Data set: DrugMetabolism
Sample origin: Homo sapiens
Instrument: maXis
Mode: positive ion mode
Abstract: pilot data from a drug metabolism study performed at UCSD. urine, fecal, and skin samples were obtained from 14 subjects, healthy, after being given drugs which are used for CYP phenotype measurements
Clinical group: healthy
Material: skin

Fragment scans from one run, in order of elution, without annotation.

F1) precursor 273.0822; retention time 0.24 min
S (> 40 %): 85.0250, 183.0500, 192.0564, 200.0439
M (10–40 %): 97.0248, 127.0397, 145.0466, 147.0363, 155.0299, 161.0302, 162.0316, 166.0445, 170.0298, 173.0315, 174.0406, 184.0551, 185.0357, 191.0368, 193.0540, 203.0392, 204.0390, 207.0750, 209.0474, 215.0461, 220.0333, 245.0532, 246.0565, 263.0596, 264.0775, 265.0757, 273.0829
W (≤ 10 %): 113.0676, 154.0391, 164.0309, 207.0558, 229.0652

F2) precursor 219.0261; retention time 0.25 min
S (> 40 %): 219.0261
M (10–40 %): 182.0309, 191.0388, 200.0463
W (≤ 10 %): 85.0229, 86.0171, 105.0290, 113.9992, 119.0159, 129.0035, 130.0835, 139.0443, 146.0317, 146.9949, 147.0482, 152.0410, 155.0213, 156.0349, 159.0131, 160.0137, 160.0642, 170.0197, 174.0712, 177.0202, 178.0493, 184.0716, 185.0403, 189.0051, 190.0322, 192.0541, 199.0449, 200.1274, 201.0175, 201.0936, 208.9938, 209.0492

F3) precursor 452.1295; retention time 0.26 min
S (> 40 %): 272.0663, 273.0814, 362.0964
M (10–40 %): 183.0487, 264.0786, 274.0829, 281.0706, 282.0857, 363.1104
W (≤ 10 %): 106.0464, 127.0369, 145.0484, 155.0260, 184.0507, 185.0437, 191.0386, 192.0556, 200.0447, 227.0338, 233.0598, 245.0492, 255.0678, 263.0602, 265.0793, 270.0573, 271.0939, 275.0659, 287.0692, 288.0796, 289.0634, 292.0651, 302.0778, 305.0744, 322.0746, 361.0891, 364.1170

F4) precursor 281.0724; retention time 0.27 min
S (> 40 %): 183.0488, 192.0539, 200.0435, 281.0715
M (10–40 %): 85.0248, 191.0386, 262.1277, 272.0645
W (≤ 10 %): 97.0232, 132.0326, 143.0187, 145.0188, 145.0490, 146.0287, 147.0425, 155.0269, 161.0279, 162.0415, 173.9699, 174.9790, 182.0330, 189.0068, 193.0546, 194.1057, 197.9693, 201.0568, 206.0516, 209.0482, 219.9772, 234.0001, 244.0789, 244.1231, 262.0911, 263.0610, 264.0755, 264.1166

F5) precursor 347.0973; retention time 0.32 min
S (> 40 %): 347.0948
M (10–40 %): 168.0757, 217.0287, 231.0862, 281.0682, 295.0910, 345.0929
W (≤ 10 %): 118.0654, 130.0451, 130.0940, 139.0483, 151.0956, 157.0123, 170.0923, 175.0384, 189.0055, 189.0699, 190.9850, 199.0486, 205.0556, 213.0416, 223.1503, 224.9797, 230.0746, 232.0576, 232.0914, 239.0382, 271.0313, 279.0508, 280.0586, 280.0921, 288.0672, 293.0547, 309.0039, 330.2721, 330.9789

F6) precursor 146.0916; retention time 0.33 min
S (> 40 %): 146.0903
M (10–40 %): 87.0392, 109.0241, 111.0388, 129.0199, 132.0270
W (≤ 10 %): 84.0435, 107.0284, 113.0153, 113.9632, 116.9922, 127.0382, 128.0695, 129.0527, 130.0510, 130.0815, 134.0011, 134.0389

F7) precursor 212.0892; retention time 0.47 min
S (> 40 %): 149.0569, 212.0878
M (10–40 %): 87.0393, 105.0331, 107.0461, 126.0364, 126.0512, 152.0220, 194.0817
W (≤ 10 %): 108.0396, 123.0405, 131.0025, 134.0195, 135.1126, 138.0516, 141.9564, 148.9043, 149.1126, 151.0900, 159.0463, 172.9749, 175.9594, 191.0433, 193.0264, 193.0554, 194.0538, 196.0266, 198.0410, 199.9861, 200.1068

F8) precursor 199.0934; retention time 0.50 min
S (> 40 %): 126.0531, 199.0912
M (10–40 %): 83.0305, 105.0294, 110.0540, 115.0355, 126.0359, 144.9708, 146.0440, 147.0305, 148.0261, 152.0672, 154.0842, 158.9489, 173.0429, 177.0753, 181.0529, 191.0163
W (≤ 10 %): 87.0410, 97.0275, 112.9850, 139.0371, 145.0453, 153.0590, 153.0730, 181.0107, 183.0849, 183.1253, 189.0056

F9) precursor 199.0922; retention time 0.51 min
S (> 40 %): 199.0915
M (10–40 %): 139.0325, 152.0382, 173.0078
W (≤ 10 %): 85.0196, 85.0713, 99.0395, 105.0311, 126.0553, 139.0635, 140.0411, 152.0678, 154.9403, 154.9971, 155.0707, 158.9613, 163.0811, 164.9852, 165.0612, 168.1362, 171.0556, 172.0800, 175.0279, 176.0135, 176.9660, 177.0052, 181.0492, 181.0799, 181.0947, 182.0833, 183.0303, 183.9964, 190.0737, 191.0249

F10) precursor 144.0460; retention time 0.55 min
S (> 40 %): 144.0466
M (10–40 %): 98.0566, 99.0412, 127.0347
W (≤ 10 %): 81.9295, 84.9617, 85.0238, 97.0591, 109.0210, 109.0603, 114.9711, 115.0342, 125.0564, 140.0229

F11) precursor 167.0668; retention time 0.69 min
S (> 40 %): 120.0792, 167.0651
M (10–40 %): 105.0285, 141.0513
W (≤ 10 %): 84.9558, 110.9605, 116.0269, 121.0778, 122.0532, 131.0474, 131.0784, 134.0269, 135.0395, 147.9782, 162.0036, 163.0247

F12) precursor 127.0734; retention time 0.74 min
S (> 40 %): 127.0734
M (10–40 %): 79.0143, 81.0645, 83.0450, 85.0698
W (≤ 10 %): 84.9510, 109.0164

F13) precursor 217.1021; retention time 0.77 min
S (> 40 %): 217.1040
M (10–40 %): 195.0502, 198.1136
W (≤ 10 %): 129.0221, 144.0992, 144.9810, 157.1135, 159.9368, 161.0043, 165.0263, 169.1194, 177.9446, 185.0409, 189.0034, 198.9764

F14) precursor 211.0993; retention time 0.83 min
S (> 40 %): 149.0577
M (10–40 %): 105.0300, 187.0069
W (≤ 10 %): 115.9984, 129.0146, 130.0063, 143.9970, 148.0181, 150.0609, 160.9890, 175.0805, 186.8291, 195.1169, 197.0077

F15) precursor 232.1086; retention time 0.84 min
S (> 40 %): 94.0624, 95.0556, 105.0285, 136.9310, 145.0027, 163.0750, 179.9588, 189.0485, 197.0746, 198.0836, 199.0548, 200.9614, 204.0592, 215.0463, 215.1015, 216.0809, 219.0406, 232.1063

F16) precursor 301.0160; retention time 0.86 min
S (> 40 %): 221.0564
M (10–40 %): 186.0866, 223.0721, 224.0597
W (≤ 10 %): 99.0422, 130.0553, 139.1100, 140.0847, 146.0553, 151.0512, 157.0790, 158.0846, 158.1478, 161.0192, 163.0659, 169.0503, 169.0804, 175.0202, 176.0288, 178.0350, 185.0863, 192.0456, 203.0535, 205.0361, 209.0327, 210.0194, 220.9638, 222.0594, 230.9824, 253.9863, 265.2075, 266.0684, 282.0408, 282.0924, 292.9184, 299.1409

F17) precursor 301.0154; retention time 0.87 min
S (> 40 %): 221.0592
M (10–40 %): 185.0767, 186.0889, 222.0557, 223.0583, 301.0188
W (≤ 10 %): 90.0895, 105.0277, 121.0614, 137.0583, 144.0521, 157.0877, 164.9162, 181.0471, 182.1215, 184.9292, 190.9922, 195.0370, 198.0060, 203.0317, 204.0328, 214.0875, 218.0100, 220.9554, 222.9860, 223.1633, 229.9570, 230.1069, 234.9991, 237.0710, 238.0594, 255.0610, 259.0488, 281.0653, 281.1149, 299.1387

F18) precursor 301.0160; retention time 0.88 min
S (> 40 %): 221.0592
M (10–40 %): 186.0890, 222.0600, 223.0548, 301.0172
W (≤ 10 %): 105.0280, 131.0453, 141.1295, 157.0860, 162.0780, 164.0441, 169.0679, 176.0319, 180.0509, 185.0882, 188.0311, 199.0093, 202.1031, 204.0366, 206.0380, 217.9634, 221.0017, 221.1917, 224.0583, 246.8223, 256.9925, 272.9679, 275.0456, 282.1312, 283.0269

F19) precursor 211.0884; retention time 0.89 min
S (> 40 %): 149.0575
M (10–40 %): 105.0312
W (≤ 10 %): 83.0174, 99.0785, 106.0368, 107.0639, 109.0967, 126.0534, 133.0775, 134.0859, 147.0769, 150.0559, 151.0744, 153.0187, 167.0340, 175.0112, 175.1592, 177.0524, 183.0159, 195.0975, 205.8990

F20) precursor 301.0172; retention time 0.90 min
S (> 40 %): 221.0591
M (10–40 %): 186.0890, 223.0551, 301.0142
W (≤ 10 %): 93.0655, 130.0604, 145.0486, 157.0806, 163.0605, 167.0262, 167.0699, 185.0795, 188.0136, 191.1024, 203.0774, 203.9671, 204.0344, 219.0413, 222.0633, 225.0810, 226.0514, 243.1184, 261.8519, 278.8376

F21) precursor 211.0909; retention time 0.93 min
S (> 40 %): 149.0585
M (10–40 %): 105.0311, 106.0338, 197.0082
W (≤ 10 %): 87.0389, 107.0469, 130.9978, 133.0474, 135.0761, 150.0250, 160.9076, 168.0712, 192.1275, 192.1795, 195.1191, 205.0391, 209.0645

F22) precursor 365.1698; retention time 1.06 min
S (> 40 %): 233.0786
M (10–40 %): 99.1137, 111.1130, 123.1156, 206.1014, 219.0567, 233.1148, 234.0772, 241.0268, 243.0917, 268.9983, 273.0475, 297.1673, 324.0864, 340.8621, 347.1252, 363.3105

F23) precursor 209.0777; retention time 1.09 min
S (> 40 %): 209.0802
M (10–40 %): 105.0346, 123.0847, 131.0767, 149.0598
W (≤ 10 %): 130.0628, 139.1059, 151.1095, 152.1117, 168.0212, 185.0554, 191.0583, 201.0085

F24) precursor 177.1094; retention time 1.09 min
S (> 40 %): 141.0874
M (10–40 %): 97.0615
W (≤ 10 %): 133.0273, 141.0491, 142.0902, 143.0695, 148.0406, 155.0317, 158.0009, 159.0723, 159.0984, 168.9717

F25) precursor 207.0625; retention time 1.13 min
S (> 40 %): 207.0596
W (≤ 10 %): 125.0912, 129.0856, 143.0330, 162.0860, 170.1161, 184.9770, 204.0564

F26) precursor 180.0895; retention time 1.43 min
S (> 40 %): 171.0840
M (10–40 %): 143.1060, 162.0792, 180.0878
W (≤ 10 %): 97.0263, 127.0470, 151.0591, 153.0704, 157.0655, 158.0401, 164.0580, 177.0477

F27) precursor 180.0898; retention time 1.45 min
S (> 40 %): 171.0836
M (10–40 %): 162.0816, 180.0910
W (≤ 10 %): 97.0970, 100.0316, 125.0932, 127.0474, 128.9508, 129.0201, 133.0587, 141.0837, 142.0640, 143.0971, 144.0551, 151.0665, 161.0648, 172.0908, 173.0472, 178.0428

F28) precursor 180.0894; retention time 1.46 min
S (> 40 %): 171.0837, 180.0898
M (10–40 %): 143.1065, 162.0805
W (≤ 10 %): 105.0293, 121.0275, 125.0340, 125.0954, 133.0999, 144.0594, 151.0716, 155.9742, 159.0816, 161.0537, 170.9437, 172.0808, 173.0783

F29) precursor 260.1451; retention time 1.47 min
S (> 40 %): 180.0898
M (10–40 %): 86.0950, 143.1044, 171.0849, 181.0916, 217.0712
W (≤ 10 %): 125.0915, 136.9307, 144.9524, 158.9707, 162.0904, 172.0889, 177.0213, 178.9849, 199.0645, 203.9727, 216.0316, 218.0748, 228.9961, 231.0777, 232.0817, 238.9407, 242.0195, 243.0278

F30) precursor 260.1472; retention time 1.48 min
S (> 40 %): 180.0896
M (10–40 %): 143.1039, 171.0870
W (≤ 10 %): 95.0817, 97.0914, 125.0939, 146.9671, 147.9558, 156.9637, 157.9636, 160.9909, 162.0775, 164.0732, 165.0310, 172.9871, 173.9546, 174.0132, 176.9902, 182.0762, 189.0881, 191.8410, 196.0996, 199.0518, 199.0974, 205.0416, 215.0442, 217.0740, 225.1001, 235.0837, 237.9482, 239.0760, 243.0283, 245.0737, 258.1867

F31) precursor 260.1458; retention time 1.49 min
S (> 40 %): 171.0879, 180.0885
M (10–40 %): 143.1071, 199.0648
W (≤ 10 %): 97.1052, 100.1113, 107.0847, 125.0942, 132.0990, 161.0016, 171.9930, 172.0764, 173.0236, 174.9708, 175.9715, 176.9849, 181.0565, 189.0953, 200.0691, 201.1327, 203.9649, 214.9268, 217.0734, 219.0560, 223.0272, 223.0481, 231.0878, 232.0077, 233.0386, 235.0883, 242.0409, 243.0301, 244.0858

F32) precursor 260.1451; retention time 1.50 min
S (> 40 %): 143.1057, 171.0850, 180.0902
M (10–40 %): 125.0933
W (≤ 10 %): 101.0549, 126.9855, 131.0688, 160.9541, 165.0896, 169.0284, 172.0878, 179.0021, 179.9085, 180.0589, 181.0490, 181.0782, 188.9801, 196.0447, 199.0647, 217.0700, 217.0879, 223.0150, 243.0393, 244.0364

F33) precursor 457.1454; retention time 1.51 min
S (> 40 %): 297.0341, 315.0491
M (10–40 %): 279.0396, 297.0906, 297.1344
W (≤ 10 %): 135.0001, 143.1019, 172.9500, 183.0994, 200.0670, 217.0760, 235.0380, 235.9786, 267.0578, 297.1567, 313.2215, 314.9783, 315.0085, 315.6891, 317.0354, 377.0238, 378.0524, 401.2444, 401.3589, 402.0427, 402.8528, 407.1351, 455.1643, 457.1479

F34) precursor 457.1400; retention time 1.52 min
S (> 40 %): 297.0348, 315.0440
M (10–40 %): 295.0062, 295.1110, 299.0398, 457.1384
W (≤ 10 %): 140.0305, 143.9792, 183.1063, 212.0300, 213.0724, 252.0915, 279.0313, 289.1044, 293.0798, 297.0789, 298.0354, 299.1236, 299.1407, 300.0333, 310.8368, 314.9749, 315.0813, 315.8914, 321.0838, 331.2113, 347.1206, 359.0059, 369.1065, 375.0261, 375.1362, 386.0862, 389.0660, 392.0484, 419.1116, 433.0099

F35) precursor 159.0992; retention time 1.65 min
S (> 40 %): 141.0896
M (10–40 %): 97.0604, 128.9478
W (≤ 10 %): 106.9813, 111.0756, 116.9751, 123.0716, 124.0801, 159.0962

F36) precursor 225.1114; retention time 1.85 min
S (> 40 %): 225.1079
M (10–40 %): 105.0312
W (≤ 10 %): 133.0222, 148.0513, 169.0833, 179.0064, 183.9688, 184.9211, 186.9984, 204.0542, 207.0973, 219.0210

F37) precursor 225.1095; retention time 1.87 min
S (> 40 %): 225.1097
M (10–40 %): 207.0945
W (≤ 10 %): 91.0507, 97.0201, 98.9800, 105.0280, 115.9935, 141.9563, 145.0298, 160.9880, 169.0862, 182.1139, 184.0601, 193.0539, 206.0503, 207.1424, 216.0629

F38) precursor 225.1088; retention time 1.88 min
S (> 40 %): 225.1094
M (10–40 %): 203.0530, 212.9954
W (≤ 10 %): 167.1041, 181.1580, 188.1240, 193.9808, 206.0266, 207.0202, 207.1442, 221.0723, 223.0831

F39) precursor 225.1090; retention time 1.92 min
S (> 40 %): 225.1088
M (10–40 %): 203.0555
W (≤ 10 %): 101.9442, 109.0602, 110.0554, 136.0458, 143.9590, 150.0061, 164.0098, 175.0300, 181.0523, 187.0316, 189.1304, 203.1003, 207.0921, 207.1369, 208.0614, 209.0853

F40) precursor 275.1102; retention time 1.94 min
S (> 40 %): 275.1104
M (10–40 %): 259.1140
W (≤ 10 %): 118.9776, 141.0889, 146.0545, 162.1010, 174.9690, 178.0794, 184.0138, 202.1333, 205.0420, 244.9915, 256.1325, 260.1213, 262.9131, 262.9903
